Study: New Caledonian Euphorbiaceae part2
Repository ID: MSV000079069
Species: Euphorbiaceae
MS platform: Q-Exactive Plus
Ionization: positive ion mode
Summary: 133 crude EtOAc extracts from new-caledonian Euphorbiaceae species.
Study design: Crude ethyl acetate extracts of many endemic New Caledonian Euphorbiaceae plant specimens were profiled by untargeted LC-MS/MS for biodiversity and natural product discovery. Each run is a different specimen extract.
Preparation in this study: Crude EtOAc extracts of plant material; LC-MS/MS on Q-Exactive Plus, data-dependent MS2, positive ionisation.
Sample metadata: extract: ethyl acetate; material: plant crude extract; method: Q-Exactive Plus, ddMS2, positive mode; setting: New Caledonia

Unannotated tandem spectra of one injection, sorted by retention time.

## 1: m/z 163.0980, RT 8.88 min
54.035 | 90
68.050 | 3
80.037 | 3
81.045 | 70
82.053 | 5
95.061 | 14
97.077 | 4
113.964 | 9
120.056 | 3
121.064 | 7
121.077 | 7
122.072 | 100
123.079 | 6
136.087 | 49
140.082 | 5
145.065 | 5
146.072 | 5
163.098 | 99

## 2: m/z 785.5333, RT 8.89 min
89.060 | 4
311.295 | 9
341.173 | 42
342.175 | 5
467.350 | 100
468.353 | 17
785.531 | 4

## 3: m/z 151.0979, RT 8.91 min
67.030 | 7
68.050 | 15
69.045 | 11
82.066 | 5
83.061 | 9
84.056 | 6
93.045 | 4
95.061 | 5
97.076 | 5
109.077 | 17
110.072 | 53
110.084 | 7
111.079 | 68
122.071 | 5
124.087 | 17
134.071 | 13
135.092 | 5
151.098 | 100

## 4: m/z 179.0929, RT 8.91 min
56.014 | 37
68.050 | 6
95.061 | 28
96.056 | 4
97.040 | 24
97.077 | 6
110.072 | 8
111.092 | 3
112.087 | 4
120.056 | 6
121.076 | 3
136.087 | 11
137.082 | 100
137.107 | 4
138.103 | 7
161.082 | 6
162.103 | 6
179.093 | 16

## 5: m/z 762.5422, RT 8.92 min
64.073 | 10
69.071 | 9
151.075 | 6
165.091 | 100
177.091 | 8
185.096 | 11
189.091 | 9
191.107 | 7
203.107 | 25
204.114 | 9
205.123 | 9
213.127 | 8
217.122 | 9
225.127 | 8
227.107 | 14
426.349 | 30
427.351 | 6
683.503 | 8

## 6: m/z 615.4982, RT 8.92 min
57.071 | 36
67.055 | 63
69.071 | 61
79.055 | 37
81.071 | 93
83.086 | 55
89.060 | 100
93.070 | 57
95.086 | 67
105.070 | 40
107.086 | 44
109.102 | 42
119.086 | 52
121.101 | 48
133.101 | 50
135.117 | 57
147.117 | 61
259.206 | 61

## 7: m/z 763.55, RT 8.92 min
69.071 | 6
151.076 | 8
164.084 | 5
165.091 | 100
166.095 | 12
177.091 | 8
185.096 | 6
189.091 | 8
191.107 | 6
203.107 | 21
204.113 | 9
205.123 | 10
213.128 | 8
217.122 | 10
225.127 | 7
227.107 | 6
426.350 | 20
427.353 | 11

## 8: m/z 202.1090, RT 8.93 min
68.050 | 3
79.030 | 5
93.045 | 6
95.061 | 3
107.061 | 2
119.061 | 3
120.056 | 18
121.064 | 5
134.071 | 5
159.117 | 2
161.082 | 100
162.089 | 5
175.098 | 4
179.093 | 5
202.109 | 19

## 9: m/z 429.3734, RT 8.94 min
57.071 | 100
69.071 | 96
71.086 | 92
81.071 | 79
83.086 | 53
85.102 | 53
95.086 | 98
97.102 | 60
107.086 | 36
109.102 | 57
121.102 | 40
123.081 | 43
133.101 | 43
135.117 | 38
147.117 | 36
159.117 | 47
165.091 | 70
175.112 | 57

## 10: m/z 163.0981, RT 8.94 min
54.035 | 90
68.050 | 3
80.037 | 3
81.045 | 70
82.053 | 4
83.061 | 3
95.061 | 12
97.077 | 5
113.964 | 9
120.056 | 3
121.064 | 8
121.076 | 6
122.072 | 97
123.080 | 7
136.087 | 47
140.082 | 6
146.071 | 5
163.098 | 100

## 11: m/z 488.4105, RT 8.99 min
57.071 | 13
60.045 | 4
69.071 | 4
71.086 | 12
81.071 | 5
83.086 | 3
85.102 | 7
95.086 | 3
97.102 | 2
149.096 | 8
151.076 | 2
165.091 | 100
166.095 | 7
177.091 | 14
179.107 | 4
191.107 | 6
205.123 | 5
470.402 | 3

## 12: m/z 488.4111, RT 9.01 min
55.055 | 2
57.071 | 16
69.071 | 4
71.086 | 13
81.070 | 4
83.086 | 4
85.102 | 8
95.086 | 4
97.102 | 3
149.096 | 8
165.091 | 100
166.094 | 17
177.092 | 12
178.095 | 3
179.107 | 3
191.107 | 3
205.123 | 4
206.117 | 4

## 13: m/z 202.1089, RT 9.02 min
68.050 | 2
79.030 | 5
93.045 | 6
95.061 | 3
119.061 | 3
120.056 | 17
121.064 | 5
134.072 | 5
161.082 | 100
162.088 | 6
175.098 | 4
179.093 | 6
202.109 | 19

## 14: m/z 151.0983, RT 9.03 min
67.030 | 7
68.050 | 13
69.045 | 12
81.045 | 3
82.066 | 6
83.061 | 10
84.056 | 6
95.061 | 5
97.077 | 5
109.077 | 17
110.072 | 52
111.080 | 69
122.071 | 5
123.092 | 4
124.087 | 17
134.071 | 13
135.092 | 4
151.098 | 100

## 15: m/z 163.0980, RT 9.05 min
54.035 | 92
72.938 | 3
80.037 | 3
81.045 | 68
82.053 | 4
95.061 | 11
97.077 | 4
113.964 | 11
120.056 | 3
121.064 | 8
121.076 | 5
122.072 | 100
123.080 | 6
131.974 | 3
136.087 | 48
140.082 | 5
146.071 | 5
163.098 | 97

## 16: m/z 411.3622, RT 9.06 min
57.071 | 8
69.070 | 11
71.086 | 9
81.070 | 77
83.086 | 7
85.102 | 7
93.070 | 7
95.086 | 19
97.102 | 6
107.050 | 14
107.086 | 8
109.101 | 8
135.117 | 7
145.101 | 5
157.101 | 13
159.117 | 5
163.148 | 6
411.362 | 100

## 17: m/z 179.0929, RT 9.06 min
56.014 | 41
68.050 | 6
95.061 | 29
97.040 | 24
97.076 | 9
110.072 | 12
111.092 | 6
112.087 | 6
120.056 | 6
121.076 | 6
136.087 | 18
137.082 | 100
137.106 | 7
138.087 | 5
138.102 | 12
161.082 | 7
162.103 | 10
179.093 | 20

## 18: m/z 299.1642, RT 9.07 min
95.086 | 2
119.086 | 2
131.086 | 2
147.080 | 1
155.085 | 2
157.102 | 2
159.080 | 1
171.081 | 1
171.118 | 2
185.096 | 4
199.112 | 1
213.128 | 1
225.163 | 2
227.180 | 2
253.159 | 2
255.174 | 25
256.178 | 2
299.164 | 100

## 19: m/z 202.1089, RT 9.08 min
68.050 | 2
79.030 | 4
93.045 | 6
95.061 | 2
119.061 | 2
120.056 | 18
121.064 | 4
134.072 | 5
161.082 | 100
162.087 | 5
175.098 | 3
179.093 | 6
202.109 | 17

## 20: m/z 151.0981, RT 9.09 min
67.030 | 8
68.050 | 12
69.045 | 11
82.066 | 6
83.061 | 10
84.056 | 6
93.045 | 4
97.076 | 5
107.061 | 4
109.077 | 17
110.072 | 52
110.084 | 7
111.080 | 64
122.072 | 5
124.087 | 17
134.071 | 14
135.092 | 4
151.098 | 100

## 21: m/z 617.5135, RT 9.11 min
55.055 | 24
57.071 | 26
64.066 | 25
67.055 | 66
69.071 | 47
79.055 | 28
81.070 | 93
83.086 | 42
93.070 | 55
95.086 | 100
97.102 | 31
107.086 | 43
109.101 | 55
119.086 | 26
121.101 | 55
123.117 | 28
135.117 | 48
149.132 | 31

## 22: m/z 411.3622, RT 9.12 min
57.071 | 9
69.071 | 11
71.086 | 9
81.070 | 68
83.086 | 7
85.102 | 7
93.070 | 6
95.086 | 14
97.102 | 6
107.050 | 15
107.086 | 7
109.101 | 10
123.117 | 5
135.117 | 8
145.101 | 6
157.101 | 11
163.148 | 6
411.362 | 100

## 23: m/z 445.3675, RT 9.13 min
55.055 | 16
57.071 | 35
69.070 | 41
71.086 | 23
81.070 | 17
83.086 | 28
95.086 | 16
97.101 | 21
109.101 | 16
111.117 | 12
149.096 | 17
151.075 | 16
163.112 | 11
165.091 | 100
175.111 | 14
177.091 | 17
191.106 | 12
203.107 | 29

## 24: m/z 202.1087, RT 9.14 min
68.050 | 3
79.029 | 5
93.045 | 6
95.061 | 2
119.061 | 2
120.056 | 17
121.064 | 5
134.071 | 6
161.082 | 100
162.088 | 5
175.098 | 4
179.093 | 6
202.109 | 18

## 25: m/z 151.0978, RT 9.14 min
67.030 | 7
68.050 | 12
69.045 | 12
82.066 | 5
83.061 | 9
84.056 | 7
93.045 | 3
95.061 | 5
97.076 | 5
109.077 | 16
110.072 | 51
110.083 | 6
111.079 | 65
122.072 | 5
124.087 | 18
134.071 | 12
135.092 | 5
151.098 | 100

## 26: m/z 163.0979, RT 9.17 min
54.035 | 77
72.938 | 5
80.038 | 4
81.045 | 62
82.053 | 4
95.061 | 14
97.077 | 5
113.964 | 17
120.056 | 4
121.064 | 7
121.076 | 8
122.072 | 89
123.080 | 7
131.974 | 4
136.087 | 48
140.082 | 4
146.071 | 5
163.098 | 100

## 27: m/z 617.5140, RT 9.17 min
57.071 | 28
67.055 | 60
69.071 | 56
71.086 | 30
79.055 | 32
81.070 | 99
83.086 | 46
93.070 | 52
95.086 | 100
97.102 | 27
105.070 | 27
107.086 | 50
109.101 | 48
119.086 | 28
121.101 | 63
133.101 | 25
135.117 | 45
149.133 | 28

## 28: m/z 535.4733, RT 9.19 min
57.071 | 43
67.055 | 79
69.071 | 22
71.086 | 42
81.070 | 100
83.086 | 17
85.102 | 24
89.060 | 42
93.070 | 21
95.086 | 99
97.102 | 12
107.086 | 20
109.102 | 39
121.102 | 13
123.117 | 13
135.117 | 16
262.253 | 25
263.256 | 11

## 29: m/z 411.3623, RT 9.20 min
57.071 | 9
69.071 | 10
71.086 | 9
81.070 | 79
83.086 | 8
85.102 | 7
93.070 | 7
95.086 | 16
97.102 | 7
107.049 | 13
107.086 | 9
109.102 | 10
121.101 | 6
135.117 | 9
145.101 | 6
157.101 | 12
175.112 | 6
411.362 | 100

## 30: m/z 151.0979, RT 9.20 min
67.030 | 8
68.033 | 4
68.050 | 11
69.045 | 11
82.066 | 5
83.061 | 10
84.056 | 7
95.061 | 5
97.077 | 4
109.076 | 17
110.072 | 49
110.084 | 7
111.079 | 71
123.092 | 4
124.087 | 17
134.071 | 12
135.092 | 4
151.098 | 100

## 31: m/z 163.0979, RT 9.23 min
54.035 | 81
68.050 | 3
72.938 | 4
80.037 | 4
81.045 | 65
82.053 | 4
95.061 | 13
97.076 | 5
113.964 | 16
120.056 | 4
121.064 | 6
121.076 | 7
122.071 | 95
123.079 | 7
136.087 | 53
140.082 | 6
146.071 | 5
163.098 | 100

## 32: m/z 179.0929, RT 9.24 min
56.014 | 56
68.050 | 8
95.061 | 30
97.040 | 34
97.076 | 9
110.072 | 13
111.092 | 6
112.087 | 6
120.056 | 6
121.076 | 5
122.072 | 5
136.087 | 20
137.082 | 100
137.106 | 7
138.102 | 16
161.082 | 7
162.102 | 14
179.093 | 25

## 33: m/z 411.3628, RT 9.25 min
57.071 | 22
69.071 | 26
71.086 | 15
81.070 | 82
83.086 | 17
93.070 | 14
95.086 | 31
97.065 | 65
107.086 | 16
109.065 | 64
109.102 | 23
121.101 | 13
123.117 | 13
135.117 | 17
149.133 | 16
157.101 | 15
163.148 | 32
411.362 | 100

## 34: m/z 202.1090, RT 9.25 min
63.970 | 2
63.974 | 3
68.050 | 3
79.029 | 5
93.045 | 5
95.061 | 3
119.061 | 3
120.056 | 16
121.064 | 5
134.071 | 4
161.082 | 100
162.088 | 5
175.098 | 4
179.093 | 5
202.109 | 17

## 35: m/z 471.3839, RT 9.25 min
57.071 | 86
69.071 | 76
71.086 | 77
81.070 | 79
83.086 | 46
85.102 | 57
95.086 | 96
97.101 | 55
107.086 | 49
109.102 | 62
119.086 | 38
133.101 | 44
147.117 | 46
149.096 | 38
159.117 | 44
175.112 | 100
189.128 | 45
411.361 | 83

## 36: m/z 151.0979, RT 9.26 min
67.030 | 8
68.033 | 4
68.050 | 10
69.045 | 11
82.066 | 5
83.061 | 9
84.056 | 6
95.061 | 4
97.076 | 4
109.076 | 16
110.072 | 48
110.084 | 7
111.079 | 72
122.072 | 4
124.087 | 16
134.071 | 12
135.092 | 4
151.098 | 100

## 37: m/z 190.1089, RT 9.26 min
66.034 | 14
67.030 | 19
80.050 | 30
81.045 | 11
83.061 | 9
107.061 | 54
108.056 | 25
109.076 | 10
110.071 | 13
122.071 | 20
124.087 | 10
148.087 | 72
149.082 | 100
150.090 | 30
163.098 | 19
167.007 | 11
173.082 | 25
190.108 | 63

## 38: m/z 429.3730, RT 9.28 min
57.071 | 17
69.071 | 11
71.086 | 12
81.070 | 8
83.086 | 7
85.102 | 6
95.086 | 9
97.101 | 6
109.102 | 5
149.096 | 8
163.111 | 14
164.083 | 13
165.091 | 100
167.071 | 6
175.112 | 7
177.091 | 12
191.107 | 12
205.122 | 11

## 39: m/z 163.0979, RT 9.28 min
54.035 | 78
72.938 | 4
80.037 | 5
81.045 | 61
82.053 | 4
95.061 | 13
97.076 | 5
113.964 | 19
120.056 | 3
121.064 | 7
121.076 | 8
122.072 | 92
123.080 | 6
131.974 | 4
136.087 | 52
140.082 | 6
146.071 | 5
163.098 | 100

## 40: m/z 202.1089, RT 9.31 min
68.050 | 2
79.030 | 6
93.045 | 6
95.061 | 2
119.061 | 3
120.056 | 16
121.064 | 5
134.071 | 4
161.082 | 100
162.087 | 5
175.098 | 4
179.093 | 6
202.109 | 16

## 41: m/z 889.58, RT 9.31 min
485.233 | 20
486.239 | 26
503.243 | 25
504.248 | 34
515.243 | 21
516.248 | 35
522.262 | 12
531.239 | 57
532.242 | 100
533.246 | 31
549.247 | 19
550.253 | 27
559.234 | 30
560.237 | 52
561.240 | 14
591.260 | 12
592.263 | 31
610.274 | 12

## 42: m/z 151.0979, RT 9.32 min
67.030 | 9
68.033 | 4
68.050 | 11
69.045 | 9
82.066 | 4
83.061 | 8
84.056 | 8
93.045 | 3
95.061 | 5
97.076 | 5
109.076 | 17
110.072 | 49
111.079 | 71
123.092 | 4
124.087 | 16
134.071 | 12
135.092 | 4
151.098 | 100

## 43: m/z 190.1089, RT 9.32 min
66.034 | 17
67.030 | 18
80.050 | 30
81.045 | 10
107.061 | 55
108.056 | 20
109.076 | 12
110.071 | 11
122.072 | 23
124.087 | 10
147.067 | 9
148.087 | 84
149.082 | 100
150.090 | 35
163.098 | 21
167.006 | 8
173.082 | 25
190.108 | 70

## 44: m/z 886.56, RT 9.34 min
459.217 | 7
475.209 | 11
485.233 | 24
486.203 | 6
502.236 | 5
503.244 | 43
513.229 | 6
515.244 | 29
521.260 | 12
531.239 | 100
541.223 | 8
547.233 | 20
548.241 | 11
549.250 | 26
559.233 | 52
579.262 | 5
591.260 | 31
609.271 | 13

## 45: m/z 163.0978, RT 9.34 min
54.035 | 82
72.938 | 5
80.037 | 5
81.045 | 61
82.053 | 3
95.061 | 14
97.077 | 6
113.964 | 21
120.056 | 3
121.064 | 9
121.076 | 7
122.072 | 96
123.080 | 7
131.974 | 5
136.087 | 54
140.082 | 4
146.071 | 6
163.098 | 100

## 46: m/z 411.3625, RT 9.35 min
55.055 | 7
57.071 | 9
69.071 | 23
81.070 | 24
83.050 | 8
83.086 | 24
93.071 | 6
95.086 | 18
97.065 | 100
97.102 | 10
107.086 | 10
109.065 | 97
109.102 | 13
121.101 | 9
123.081 | 10
123.117 | 6
135.117 | 7
411.362 | 19

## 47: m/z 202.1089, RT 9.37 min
68.050 | 2
79.030 | 6
93.045 | 7
95.061 | 2
119.061 | 4
120.056 | 17
121.064 | 5
134.072 | 6
161.082 | 100
162.089 | 5
175.098 | 4
179.093 | 6
202.109 | 19

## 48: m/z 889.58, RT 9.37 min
485.234 | 19
486.240 | 23
503.244 | 23
504.248 | 34
515.244 | 22
516.248 | 35
522.262 | 13
531.239 | 52
532.243 | 100
533.246 | 29
549.247 | 18
550.253 | 26
559.234 | 27
560.237 | 55
561.241 | 15
591.260 | 16
592.264 | 32
610.274 | 13

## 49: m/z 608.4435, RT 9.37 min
111.045 | 8
131.049 | 18
137.060 | 28
162.068 | 41
164.083 | 15
165.091 | 100
175.076 | 21
176.083 | 8
177.091 | 9
181.122 | 10
189.091 | 7
203.107 | 30
204.115 | 8
205.123 | 13
217.122 | 11
324.135 | 23
325.141 | 7
428.365 | 17

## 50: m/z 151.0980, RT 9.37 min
67.030 | 9
68.033 | 5
68.050 | 11
69.045 | 10
82.066 | 5
83.061 | 9
84.056 | 7
95.061 | 5
97.077 | 4
109.076 | 17
110.072 | 49
110.083 | 7
111.079 | 70
122.072 | 4
124.087 | 19
134.071 | 13
135.092 | 4
151.098 | 100

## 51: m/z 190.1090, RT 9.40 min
66.034 | 18
67.030 | 26
80.050 | 38
81.045 | 12
95.061 | 8
107.061 | 51
108.057 | 19
109.077 | 12
110.071 | 14
111.079 | 8
122.072 | 24
124.087 | 9
148.087 | 75
149.082 | 100
150.090 | 33
163.097 | 23
173.082 | 20
190.108 | 67

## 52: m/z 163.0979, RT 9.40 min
54.035 | 84
72.938 | 5
80.037 | 4
81.045 | 66
82.053 | 3
95.061 | 12
97.076 | 4
113.964 | 17
120.056 | 3
121.064 | 8
121.076 | 6
122.072 | 95
123.080 | 6
131.974 | 5
136.087 | 54
140.082 | 6
146.071 | 4
163.098 | 100

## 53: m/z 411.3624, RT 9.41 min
57.071 | 13
69.071 | 39
71.086 | 10
81.070 | 62
83.086 | 26
95.086 | 30
97.065 | 89
97.101 | 16
107.086 | 17
109.065 | 100
109.102 | 20
121.065 | 12
121.101 | 11
123.081 | 11
123.117 | 12
145.101 | 10
157.101 | 10
411.361 | 56

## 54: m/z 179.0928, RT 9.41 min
56.014 | 69
68.050 | 5
95.061 | 30
97.040 | 40
97.076 | 9
109.076 | 5
110.072 | 13
111.092 | 5
112.087 | 6
120.056 | 5
121.076 | 6
136.087 | 19
137.082 | 100
137.105 | 5
138.102 | 16
161.082 | 6
162.102 | 12
179.093 | 22

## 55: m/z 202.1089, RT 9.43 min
64.019 | 4
68.050 | 2
79.030 | 6
93.045 | 6
95.061 | 3
119.061 | 4
120.056 | 17
121.064 | 5
134.071 | 5
161.082 | 100
162.089 | 6
175.098 | 4
179.093 | 6
202.109 | 19

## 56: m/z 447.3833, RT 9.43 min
57.071 | 14
64.077 | 14
69.071 | 7
71.086 | 10
81.071 | 6
85.102 | 5
89.060 | 7
95.086 | 5
107.086 | 8
135.081 | 42
139.076 | 6
149.023 | 5
163.075 | 35
165.091 | 100
166.095 | 4
177.091 | 4
181.086 | 10
205.122 | 5

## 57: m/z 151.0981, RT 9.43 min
67.030 | 11
68.033 | 4
68.050 | 10
69.045 | 10
82.066 | 4
83.061 | 10
84.056 | 7
95.061 | 4
97.076 | 4
109.076 | 17
110.072 | 47
110.083 | 7
111.079 | 77
122.071 | 5
124.087 | 17
134.071 | 12
135.092 | 4
151.098 | 100

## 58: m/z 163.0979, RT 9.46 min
54.035 | 88
72.938 | 6
80.038 | 3
81.045 | 68
82.053 | 3
95.061 | 12
97.077 | 4
113.964 | 24
120.056 | 3
121.064 | 7
121.076 | 6
122.072 | 95
123.080 | 6
131.975 | 5
136.087 | 50
140.082 | 6
146.071 | 5
163.098 | 100

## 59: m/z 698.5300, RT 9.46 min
57.071 | 2
58.066 | 3
69.070 | 2
71.086 | 3
81.071 | 3
83.086 | 2
85.077 | 2
89.060 | 10
95.086 | 3
97.101 | 3
121.101 | 3
133.086 | 3
145.102 | 2
262.254 | 7
263.257 | 3
311.295 | 79
312.297 | 9
698.526 | 100

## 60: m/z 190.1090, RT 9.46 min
66.034 | 10
67.030 | 15
80.050 | 31
95.060 | 9
107.061 | 51
108.056 | 20
109.076 | 12
110.072 | 18
111.079 | 10
122.072 | 20
132.056 | 9
147.066 | 11
148.087 | 65
149.082 | 100
150.090 | 34
163.098 | 25
173.082 | 25
190.108 | 82

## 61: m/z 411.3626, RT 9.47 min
55.055 | 27
57.071 | 28
69.071 | 53
71.086 | 20
81.070 | 76
83.086 | 100
84.089 | 25
85.102 | 12
95.086 | 34
97.065 | 27
97.102 | 19
107.086 | 14
109.065 | 19
109.102 | 21
121.065 | 83
123.117 | 18
135.117 | 14
411.362 | 51

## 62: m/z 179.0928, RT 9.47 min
56.014 | 44
68.050 | 7
95.061 | 28
97.040 | 25
97.076 | 8
110.072 | 11
111.092 | 5
112.087 | 6
120.056 | 5
121.076 | 4
122.071 | 4
136.087 | 16
137.082 | 100
137.106 | 5
138.102 | 13
161.082 | 5
162.102 | 11
179.093 | 18

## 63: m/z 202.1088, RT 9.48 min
64.019 | 4
68.050 | 2
79.030 | 5
93.045 | 5
95.061 | 3
119.061 | 3
120.056 | 16
121.064 | 5
134.071 | 5
161.082 | 100
162.089 | 5
175.098 | 4
179.093 | 6
202.109 | 16

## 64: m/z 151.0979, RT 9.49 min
67.030 | 7
68.033 | 3
68.050 | 11
69.045 | 10
82.066 | 4
83.061 | 8
84.056 | 6
93.045 | 3
95.061 | 4
97.076 | 4
109.076 | 17
110.072 | 48
111.079 | 77
122.072 | 4
124.087 | 17
134.071 | 12
135.092 | 3
151.098 | 100

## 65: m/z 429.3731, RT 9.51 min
57.071 | 17
69.071 | 9
71.086 | 16
81.070 | 7
83.086 | 6
85.102 | 8
95.086 | 9
109.101 | 6
149.096 | 9
163.112 | 12
164.083 | 16
165.091 | 100
166.095 | 8
167.070 | 8
177.091 | 14
191.107 | 11
205.122 | 14
311.296 | 10

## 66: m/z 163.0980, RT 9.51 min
54.035 | 85
72.938 | 6
80.038 | 5
81.045 | 58
82.053 | 4
95.061 | 12
97.076 | 5
112.967 | 3
113.964 | 22
121.064 | 7
121.076 | 6
122.072 | 94
123.080 | 7
131.974 | 5
136.087 | 56
140.082 | 5
146.071 | 5
163.098 | 100

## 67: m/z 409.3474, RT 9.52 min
55.055 | 25
57.071 | 16
69.071 | 46
71.086 | 9
81.070 | 81
83.086 | 100
95.086 | 37
97.102 | 14
107.049 | 11
107.086 | 13
109.101 | 21
121.102 | 9
133.101 | 12
135.117 | 11
137.133 | 26
149.133 | 12
308.807 | 10
409.346 | 91

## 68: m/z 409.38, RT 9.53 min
55.055 | 15
57.071 | 16
67.055 | 9
69.071 | 30
81.070 | 100
83.086 | 79
93.070 | 13
95.086 | 77
97.102 | 12
107.086 | 17
109.102 | 33
121.102 | 18
123.117 | 21
133.101 | 11
135.117 | 23
137.133 | 65
149.133 | 13
163.148 | 11

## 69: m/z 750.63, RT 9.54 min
58.066 | 2
59.061 | 2
74.097 | 2
81.071 | 1
85.076 | 1
87.092 | 1
95.086 | 1
101.072 | 2
110.072 | 1
112.088 | 1
147.118 | 1
370.185 | 1
465.354 | 1
667.269 | 1
681.990 | 1
750.634 | 100

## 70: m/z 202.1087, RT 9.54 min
68.050 | 2
79.030 | 4
93.045 | 5
95.061 | 2
102.092 | 2
119.061 | 4
120.056 | 15
121.064 | 5
134.071 | 5
161.082 | 100
162.089 | 6
175.098 | 4
179.093 | 4
202.109 | 18

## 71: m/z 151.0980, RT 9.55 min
67.030 | 9
68.033 | 4
68.050 | 11
69.045 | 10
82.066 | 6
83.061 | 10
84.056 | 6
95.061 | 4
97.076 | 4
109.076 | 17
110.072 | 53
111.079 | 78
122.071 | 4
123.092 | 4
124.087 | 18
134.071 | 13
135.092 | 5
151.098 | 100

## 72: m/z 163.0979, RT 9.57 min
54.035 | 86
64.066 | 4
72.938 | 5
80.037 | 5
81.045 | 62
82.053 | 3
95.061 | 13
97.076 | 4
113.964 | 23
121.064 | 8
121.076 | 6
122.071 | 94
123.080 | 6
131.974 | 4
136.087 | 53
140.082 | 5
146.071 | 3
163.098 | 100

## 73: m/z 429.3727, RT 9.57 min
57.071 | 15
69.070 | 4
71.086 | 12
81.070 | 4
83.086 | 4
85.102 | 7
95.086 | 5
109.102 | 4
149.096 | 9
163.112 | 13
164.083 | 15
165.091 | 100
166.094 | 6
175.112 | 4
177.091 | 10
191.107 | 11
205.122 | 12
219.138 | 4

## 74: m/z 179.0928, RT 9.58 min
56.014 | 58
68.050 | 7
95.061 | 31
97.040 | 33
97.077 | 10
110.072 | 15
111.092 | 6
112.087 | 7
120.056 | 6
121.076 | 5
134.956 | 6
136.087 | 25
137.082 | 100
137.105 | 6
138.103 | 17
161.082 | 7
162.102 | 14
179.093 | 20
